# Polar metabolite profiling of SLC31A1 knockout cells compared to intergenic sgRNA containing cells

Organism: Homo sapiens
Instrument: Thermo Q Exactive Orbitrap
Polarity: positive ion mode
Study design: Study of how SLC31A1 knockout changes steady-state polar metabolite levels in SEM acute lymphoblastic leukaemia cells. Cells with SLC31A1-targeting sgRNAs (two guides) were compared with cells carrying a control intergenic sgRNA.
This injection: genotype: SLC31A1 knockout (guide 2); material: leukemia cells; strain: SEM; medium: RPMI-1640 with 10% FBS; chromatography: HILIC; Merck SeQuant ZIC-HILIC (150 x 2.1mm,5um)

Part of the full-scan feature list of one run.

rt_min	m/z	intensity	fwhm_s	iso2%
3.14	202.108	4.2e5	5	-
3.14	218.103	3.9e5	5	-
3.14	176.093	3.9e5	5	-
3.14	207.124	3.9e5	78	-
3.14	195.088	3.8e5	6	-
3.14	164.082	3.6e5	5	-
3.14	232.119	3.2e5	5	-
3.14	165.113	3.2e5	44	-
3.14	145.097	3.1e5	5	-
3.14	117.066	2.9e5	5	-
3.14	134.071	2.9e5	7	-
3.14	180.087	2.7e5	5	-
3.14	248.134	2.6e5	17	-
3.14	192.087	2.5e5	7	-
3.14	114.066	2.4e5	7	-
3.14	204.087	2.4e5	8	-
3.14	239.175	2.3e5	21	-
3.14	129.066	2.1e5	7	-
3.14	229.119	1.9e5	7	-
3.14	230.103	1.8e5	3	-
3.14	244.118	1.8e5	6	-
3.14	234.097	1.6e5	5	-
3.14	246.134	1.6e5	7	-
3.14	200.092	1.3e5	41	-
3.14	100.039	1.2e5	59	-
3.14	172.110	1.1e5	74	-
3.14	370.045	1.0e5	64	-
3.14	138.076	9.6e4	17	-
3.14	173.092	9.4e4	10	-
3.16	355.063	8.1e5	15	-
3.16	157.170	6.5e5	48	-
3.16	250.093	2.1e5	14	-
3.16	324.064	1.6e5	17	-
3.16	238.107	1.5e5	20	-
3.18	138.055	4.2e5	19	-
3.18	529.234	2.6e5	23	-
3.18	124.112	1.3e5	23	-
3.18	232.081	1.0e5	37	-
3.18	171.120	9.9e4	73	-
3.20	271.318	3.4e5	52	-
